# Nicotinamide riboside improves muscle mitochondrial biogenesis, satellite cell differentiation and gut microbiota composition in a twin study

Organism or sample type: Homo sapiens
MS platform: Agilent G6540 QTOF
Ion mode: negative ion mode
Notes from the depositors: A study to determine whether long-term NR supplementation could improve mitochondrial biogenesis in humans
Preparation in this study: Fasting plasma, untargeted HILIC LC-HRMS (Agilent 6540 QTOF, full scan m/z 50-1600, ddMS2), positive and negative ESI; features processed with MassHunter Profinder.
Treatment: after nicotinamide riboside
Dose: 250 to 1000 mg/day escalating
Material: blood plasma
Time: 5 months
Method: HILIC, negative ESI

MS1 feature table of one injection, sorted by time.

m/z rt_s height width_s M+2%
671.008 49 8.8e2 5 -
360.996 49 8.7e2 9 -
957.011 49 8.7e2 9 -
362.992 49 1.0e3 8 -
618.998 49 9.0e2 5 -
290.988 49 8.9e2 12 -
833.007 49 8.5e2 43 -
738.998 49 8.2e2 6 -
788.998 49 8.1e2 14 -
580.995 50 1.0e3 7 -
372.994 51 1.1e3 6 -
873.007 51 8.3e2 17 -
226.993 51 8.0e2 7 -
371.000 51 1.1e3 3 -
729.003 51 1.0e3 42 -
522.996 51 8.8e2 5 -
791.006 51 8.7e2 18 -
504.996 52 1.0e3 5 -
250.993 52 1.0e3 6 -
681.000 52 9.7e2 8 -
495.005 52 9.2e2 6 -
684.997 52 9.1e2 10 -
397.000 52 8.1e2 6 -
787.003 52 9.7e2 9 -
566.996 53 1.0e3 8 -
606.995 53 8.1e2 4 -
236.980 54 8.2e2 9 -
641.004 54 8.1e2 3 -
306.996 54 1.3e3 7 -
588.999 54 1.2e3 41 -
454.993 54 1.2e3 6 -
380.997 54 9.3e2 6 -
433.001 54 8.9e2 9 -
719.003 54 8.1e2 6 -
524.999 55 1.1e3 7 -
426.999 55 1.0e3 4 -
344.985 55 1.3e3 12 -
647.006 55 1.1e3 16 -
685.005 55 1.0e3 20 -
743.005 55 9.2e2 21 -
236.996 55 9.2e2 7 -
274.992 55 8.7e2 6 -
687.009 55 8.1e2 4 -
672.998 56 1.2e3 43 -
365.001 56 1.1e3 5 -
621.003 56 9.2e2 7 -
378.994 56 8.4e2 5 -
673.008 57 9.7e2 6 -
624.996 57 9.5e2 14 -
669.001 57 9.5e2 21 -
282.996 57 8.0e2 11 -
790.572 58 1.2e3 2 -
765.009 58 1.1e3 20 -
367.000 58 1.0e3 4 -
330.995 58 9.5e2 12 -
847.012 58 8.1e2 11 -
824.998 58 8.0e2 6 -
661.005 59 1.1e3 6 -
497.004 59 1.1e3 4 -
579.005 59 9.2e2 4 -
885.015 59 8.4e2 4 -
248.997 59 9.1e2 7 -
892.999 60 8.9e2 9 -
438.994 60 1.2e3 10 -
731.010 61 1.2e3 16 -
456.994 61 1.2e3 29 -
701.008 61 9.5e2 9 -
749.000 61 9.5e2 50 -
272.997 61 9.3e2 13 -
298.997 62 1.2e3 5 -
693.000 62 1.2e3 28 -
442.992 62 1.2e3 7 -
552.997 62 1.1e3 32 -
791.008 62 1.1e3 13 -
132.868 62 1.1e3 4 -
569.003 62 1.1e3 19 -
330.994 62 1.1e3 4 -
364.992 62 1.1e3 12 -
715.003 62 1.1e3 38 103
787.008 62 1.0e3 4 -
646.998 62 1.0e3 12 -
681.003 62 1.0e3 34 -
204.993 62 1.0e3 9 -
807.003 62 1.0e3 20 -
272.991 62 9.8e2 7 -
663.000 62 9.7e2 15 -
703.003 62 9.5e2 25 -
775.009 62 9.4e2 15 -
200.998 62 9.3e2 5 -
664.996 62 9.0e2 10 -
927.009 62 8.9e2 18 -
903.004 62 8.1e2 28 -
799.006 62 8.0e2 21 -
528.998 62 1.3e3 9 -
370.995 62 1.3e3 17 -
578.999 62 1.3e3 24 -
176.998 62 1.3e3 4 -
320.995 62 1.2e3 7 -
476.997 62 1.2e3 16 -
380.996 62 1.2e3 5 -
444.997 62 1.2e3 12 -
611.000 62 1.2e3 22 -
296.998 62 1.2e3 20 -
593.006 62 1.1e3 9 -
619.002 62 1.1e3 25 -
771.002 62 1.1e3 45 -
460.997 62 1.1e3 20 -
689.003 62 1.1e3 55 -
709.002 62 1.1e3 57 -
615.005 62 1.1e3 4 -
228.992 62 1.1e3 15 -
463.000 62 1.1e3 13 -
757.005 62 1.0e3 36 -
209.003 62 1.0e3 5 -
735.007 62 1.0e3 26 -
236.994 62 1.0e3 9 -
727.004 62 1.0e3 62 -
809.011 62 9.8e2 18 -
677.001 62 9.8e2 35 -
777.012 62 9.6e2 2 -
721.004 62 9.6e2 23 -
675.004 62 9.5e2 14 -
829.009 62 9.3e2 11 -
797.006 62 9.3e2 23 -
653.002 62 9.3e2 12 -
671.000 62 9.3e2 41 -
208.985 62 9.2e2 27 -
722.999 62 9.1e2 15 -
224.996 62 9.0e2 12 -
901.007 62 8.9e2 11 -
328.997 62 8.8e2 13 -
919.016 62 8.7e2 13 -
666.997 62 8.3e2 7 -
817.004 62 8.1e2 31 -
266.990 62 8.0e2 6 -
206.990 62 8.0e2 9 -
474.995 63 1.3e3 45 -
524.997 63 1.3e3 17 -
352.996 63 1.2e3 7 -
446.996 63 1.2e3 9 -
620.996 63 1.2e3 17 -
254.989 63 1.2e3 7 -
494.998 63 1.2e3 7 -
629.004 63 1.2e3 24 -
424.992 63 1.1e3 9 -
362.995 63 1.1e3 25 -
772.998 63 1.1e3 5 -
687.001 63 1.1e3 15 -
719.009 63 1.1e3 12 -
763.007 63 1.0e3 7 -
737.001 63 1.0e3 18 -
627.001 63 1.0e3 22 -
410.994 63 1.0e3 39 -
869.008 63 1.0e3 48 -
607.000 63 1.0e3 38 -
134.865 63 1.0e3 4 -
774.997 63 9.9e2 12 -
448.307 63 9.6e2 2 -
360.999 63 9.5e2 5 -
845.004 63 9.5e2 43 -
625.005 63 9.5e2 14 -
779.006 63 9.4e2 11 -
592.996 63 9.3e2 14 -
746.997 63 9.2e2 7 -
753.002 63 9.2e2 25 -
781.007 63 9.0e2 45 -
837.018 63 9.0e2 9 -
652.996 63 9.0e2 8 -
568.997 63 9.0e2 9 -
310.995 63 8.9e2 9 -
288.999 63 8.9e2 7 -
641.005 63 8.9e2 10 -
212.978 63 8.8e2 4 -
190.994 63 8.5e2 27 -
851.009 63 8.2e2 15 -
819.006 63 8.1e2 20 -
959.009 63 8.0e2 16 -
565.001 63 1.3e3 49 -
238.996 63 1.3e3 12 -
520.997 63 1.2e3 14 -
502.991 63 1.2e3 4 -
352.993 63 1.1e3 23 -
240.988 63 1.1e3 7 -
761.008 63 1.0e3 23 -
811.004 63 8.8e2 16 -
825.008 63 8.2e2 12 -
464.998 64 1.2e3 40 -
649.002 64 1.1e3 44 -
242.992 64 1.1e3 5 -
699.003 64 1.1e3 23 -
250.995 64 1.0e3 21 -
292.989 65 1.3e3 20 -
950.998 65 8.5e2 6 -
274.992 65 8.4e2 12 -
406.989 66 1.1e3 7 -
883.009 66 8.0e2 25 -
453.000 67 9.8e2 4 -
684.997 68 9.9e2 10 -
524.334 70 1.2e3 2 -
382.998 70 1.1e3 9 -
